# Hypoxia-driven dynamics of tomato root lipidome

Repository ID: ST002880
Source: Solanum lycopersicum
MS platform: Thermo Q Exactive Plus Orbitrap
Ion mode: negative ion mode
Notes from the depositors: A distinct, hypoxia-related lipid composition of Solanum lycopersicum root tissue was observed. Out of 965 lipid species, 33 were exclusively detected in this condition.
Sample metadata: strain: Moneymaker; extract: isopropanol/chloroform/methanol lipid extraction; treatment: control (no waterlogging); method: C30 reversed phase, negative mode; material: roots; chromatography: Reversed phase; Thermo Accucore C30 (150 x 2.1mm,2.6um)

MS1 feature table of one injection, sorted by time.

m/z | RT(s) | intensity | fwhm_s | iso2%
112.9805 | 1918 | 3.0e5 | 32 | -
112.9458 | 1918 | 2.6e5 | 36 | -
158.8922 | 1918 | 8.0e4 | 23 | -
113.0239 | 1924 | 2.5e5 | 13 | -
176.9125 | 1924 | 1.1e5 | 8 | -
112.9974 | 1926 | 8.1e4 | 28 | -
116.9195 | 1928 | 3.4e5 | 112 | -
207.1386 | 1928 | 3.2e5 | 621 | -
525.8793 | 1929 | 7.5e4 | 84 | -
137.0345 | 1929 | 6.7e4 | 120 | -
239.1288 | 1931 | 9.0e4 | 258 | -
169.0497 | 1931 | 5.8e4 | 144 | -
199.8505 | 1936 | 5.3e4 | 125 | -
158.8921 | 1937 | 7.1e4 | 21 | -
112.9908 | 1942 | 7.3e4 | 107 | -
371.8341 | 1944 | 6.7e4 | 180 | -
112.9802 | 1945 | 3.0e5 | 44 | -
113.0229 | 1947 | 3.5e5 | 26 | -
207.8363 | 1949 | 1.9e5 | 445 | -
483.1959 | 1950 | 9.6e4 | 274 | -
643.1791 | 1952 | 5.9e4 | 71 | -
247.1187 | 1957 | 5.0e4 | 357 | -
139.0389 | 1960 | 5.2e4 | 54 | -
158.8921 | 1962 | 6.2e4 | 10 | -
112.9449 | 1963 | 2.9e5 | 47 | -
113.0243 | 1965 | 1.3e5 | 16 | -
134.8935 | 1967 | 2.6e5 | 88 | -
309.2074 | 1967 | 7.5e4 | 707 | -
158.8920 | 1968 | 8.0e4 | 10 | -
138.0185 | 1970 | 4.3e5 | 93 | -
528.8747 | 1971 | 1.6e5 | 373 | -
113.0231 | 1973 | 3.7e5 | 26 | -
112.9801 | 1973 | 2.8e5 | 41 | -
100.9447 | 1973 | 7.9e4 | 300 | -
555.4982 | 1973 | 7.8e4 | 45 | -
112.9976 | 1975 | 1.1e5 | 16 | -
187.0606 | 1978 | 5.4e4 | 47 | -
113.0239 | 1981 | 2.6e5 | 8 | -
158.8921 | 1983 | 8.7e4 | 11 | -
112.9458 | 1984 | 2.9e5 | 13 | -
158.8921 | 1989 | 7.3e4 | 10 | -
113.0236 | 1993 | 3.4e5 | 11 | -
112.9802 | 2001 | 2.8e5 | 29 | -
139.0058 | 2006 | 8.3e4 | 514 | -
158.8922 | 2007 | 9.4e4 | 23 | -
112.9805 | 2010 | 2.9e5 | 37 | -
211.8458 | 2014 | 5.8e4 | 26 | -
112.9967 | 2014 | 5.1e4 | 26 | -
112.9809 | 2015 | 3.0e5 | 8 | -
112.9449 | 2015 | 2.9e5 | 24 | -
130.0498 | 2015 | 5.3e4 | 68 | -
103.0387 | 2017 | 2.6e5 | 101 | -
112.9976 | 2019 | 6.8e4 | 18 | -
112.9460 | 2022 | 2.9e5 | 7 | -
112.9803 | 2028 | 2.8e5 | 26 | -
483.2117 | 2028 | 1.6e5 | 454 | -
113.0229 | 2030 | 3.5e5 | 41 | -
205.8392 | 2030 | 2.0e5 | 440 | -
583.5298 | 2033 | 5.5e4 | 42 | -
112.9977 | 2041 | 7.5e4 | 36 | -
158.8921 | 2043 | 1.0e5 | 19 | -
211.8457 | 2044 | 5.6e4 | 18 | -
177.0397 | 2048 | 5.6e4 | 245 | -
113.0230 | 2051 | 3.3e5 | 13 | -
500.2017 | 2054 | 7.1e4 | 454 | -
427.9484 | 2054 | 5.7e4 | 55 | -
112.9803 | 2056 | 3.0e5 | 37 | -
116.9195 | 2056 | 3.0e5 | 162 | -
138.0185 | 2062 | 4.3e5 | 109 | -
125.0231 | 2062 | 8.0e4 | 107 | -
484.2151 | 2066 | 5.4e4 | 21 | -
152.0343 | 2067 | 1.6e5 | 623 | -
158.9901 | 2067 | 6.2e4 | 206 | -
408.1724 | 2067 | 5.6e4 | 290 | -
112.9457 | 2069 | 2.9e5 | 15 | -
113.0241 | 2069 | 2.3e5 | 11 | -
658.3362 | 2069 | 5.5e4 | 83 | -
158.8921 | 2072 | 9.3e4 | 18 | -
113.0230 | 2074 | 3.7e5 | 47 | -
187.1333 | 2080 | 5.7e4 | 251 | -
112.9974 | 2082 | 7.9e4 | 29 | -
112.9804 | 2083 | 3.2e5 | 31 | -
112.9446 | 2083 | 2.7e5 | 31 | -
158.8921 | 2085 | 8.6e4 | 10 | -
112.9804 | 2093 | 2.9e5 | 45 | -
119.1065 | 2100 | 1.4e5 | 689 | -
438.2095 | 2101 | 2.6e5 | 450 | -
112.9975 | 2103 | 6.6e4 | 15 | -
112.9806 | 2105 | 3.1e5 | 41 | -
158.8921 | 2106 | 9.6e4 | 21 | -
453.2262 | 2106 | 7.8e4 | 237 | -
209.8333 | 2106 | 6.5e4 | 344 | -
113.0236 | 2114 | 2.2e5 | 13 | -
414.8973 | 2114 | 8.5e4 | 437 | -
103.0387 | 2116 | 2.6e5 | 235 | -
183.0655 | 2122 | 6.9e4 | 482 | -
112.9809 | 2124 | 3.1e5 | 8 | -
497.2525 | 2126 | 6.3e4 | 336 | -
112.9803 | 2131 | 2.9e5 | 19 | -
114.9885 | 2131 | 2.3e5 | 599 | -
112.9896 | 2132 | 1.5e5 | 321 | -
201.0763 | 2134 | 7.9e4 | 212 | -
211.8458 | 2135 | 5.8e4 | 76 | -
190.9999 | 2137 | 6.6e4 | 193 | -
113.0240 | 2139 | 2.9e5 | 19 | -
112.9810 | 2147 | 3.1e5 | 34 | -
158.8921 | 2147 | 9.5e4 | 15 | -
145.0496 | 2150 | 4.1e5 | 412 | -
138.0185 | 2150 | 4.0e5 | 23 | -
112.9458 | 2152 | 2.9e5 | 10 | -
112.9801 | 2152 | 2.9e5 | 47 | -
112.9976 | 2152 | 8.1e4 | 42 | -
235.8555 | 2153 | 5.1e4 | 52 | -
113.0228 | 2163 | 3.6e5 | 16 | -
427.9484 | 2163 | 5.1e4 | 31 | -
158.8921 | 2165 | 8.9e4 | 15 | -
598.1915 | 2168 | 1.3e5 | 383 | -
112.9978 | 2171 | 7.5e4 | 23 | -
152.9948 | 2174 | 6.9e4 | 109 | -
138.0185 | 2178 | 4.0e5 | 32 | -
113.0238 | 2178 | 3.3e5 | 11 | -
112.9976 | 2178 | 1.1e5 | 13 | -
158.8921 | 2179 | 8.2e4 | 10 | -
112.9803 | 2181 | 3.4e5 | 23 | -
413.8967 | 2182 | 2.8e5 | 466 | -
384.9355 | 2187 | 4.7e5 | 381 | -
158.8921 | 2187 | 1.1e5 | 10 | -
112.9450 | 2191 | 2.9e5 | 10 | -
242.1761 | 2192 | 5.3e4 | 52 | -
113.0227 | 2194 | 3.6e5 | 18 | -
163.0027 | 2195 | 5.9e4 | 260 | -
112.9453 | 2202 | 3.1e5 | 26 | -
158.8921 | 2202 | 1.1e5 | 16 | -
112.9804 | 2205 | 3.0e5 | 37 | -
138.0185 | 2207 | 3.8e5 | 23 | -
113.0226 | 2207 | 3.4e5 | 19 | -
112.9922 | 2208 | 6.3e4 | 21 | -
112.9803 | 2212 | 3.1e5 | 54 | -
345.9093 | 2212 | 1.5e5 | 433 | -
112.9808 | 2217 | 2.9e5 | 44 | -
112.9896 | 2217 | 1.4e5 | 114 | -
112.9977 | 2217 | 7.6e4 | 34 | -
116.9195 | 2218 | 2.5e5 | 88 | -
158.8921 | 2218 | 9.3e4 | 16 | -
368.9617 | 2218 | 7.2e4 | 414 | -
112.9461 | 2221 | 2.6e5 | 23 | -
113.0232 | 2226 | 3.8e5 | 11 | -
656.3389 | 2226 | 5.6e4 | 45 | -
112.9924 | 2233 | 5.7e4 | 21 | -
112.9447 | 2234 | 2.6e5 | 6 | -
473.1827 | 2238 | 1.3e5 | 464 | -
261.1345 | 2241 | 6.4e4 | 274 | -
583.5297 | 2241 | 5.1e4 | 68 | -
112.9444 | 2243 | 2.6e5 | 6 | -
385.9389 | 2243 | 5.4e4 | 50 | -
113.0228 | 2244 | 3.7e5 | 6 | -
112.9803 | 2247 | 2.8e5 | 34 | -
208.1420 | 2252 | 6.2e4 | 170 | -
112.9875 | 2254 | 2.8e5 | 54 | -
112.9973 | 2254 | 5.8e4 | 8 | -
112.9445 | 2257 | 2.6e5 | 15 | -
112.9804 | 2264 | 2.8e5 | 21 | -
158.8920 | 2264 | 8.7e4 | 8 | -
112.9907 | 2267 | 7.7e4 | 76 | -
112.9458 | 2270 | 3.0e5 | 41 | -
112.9884 | 2272 | 3.5e5 | 480 | -
158.8920 | 2272 | 8.0e4 | 8 | -
114.9885 | 2278 | 2.4e5 | 41 | -
250.9647 | 2278 | 8.1e4 | 190 | -
158.8921 | 2280 | 9.6e4 | 16 | -
113.0231 | 2283 | 3.7e5 | 8 | -
553.2053 | 2285 | 9.7e4 | 260 | -
113.0234 | 2286 | 3.7e5 | 18 | -
112.9976 | 2286 | 8.6e4 | 32 | -
103.0387 | 2291 | 2.6e5 | 27 | -
138.0185 | 2293 | 3.6e5 | 19 | -
112.9446 | 2293 | 2.7e5 | 18 | -
527.4668 | 2296 | 8.7e4 | 70 | -
354.2160 | 2299 | 6.9e4 | 34 | -
597.1890 | 2301 | 3.8e5 | 391 | -
249.9781 | 2301 | 3.4e5 | 475 | -
187.9412 | 2301 | 1.4e5 | 32 | -
229.9370 | 2301 | 8.1e4 | 10 | -
496.1892 | 2301 | 7.1e4 | 154 | -
204.9399 | 2303 | 3.6e5 | 351 | -
232.9298 | 2303 | 3.2e5 | 47 | -
112.9456 | 2303 | 2.7e5 | 16 | -
202.9391 | 2303 | 2.5e5 | 325 | -
198.9412 | 2303 | 2.4e5 | 130 | -
206.9420 | 2303 | 1.3e5 | 213 | -
200.9395 | 2303 | 1.3e5 | 297 | -
583.1365 | 2303 | 1.3e5 | 6 | -
102.9554 | 2303 | 9.4e4 | 8 | -
303.9135 | 2303 | 8.8e4 | 10 | -
112.9978 | 2303 | 8.3e4 | 24 | -
112.9729 | 2303 | 5.5e4 | 15 | -
230.9314 | 2304 | 4.8e5 | 141 | -
238.9321 | 2304 | 3.8e5 | 175 | -
112.9805 | 2304 | 3.3e5 | 15 | -
235.9309 | 2304 | 2.9e5 | 21 | -
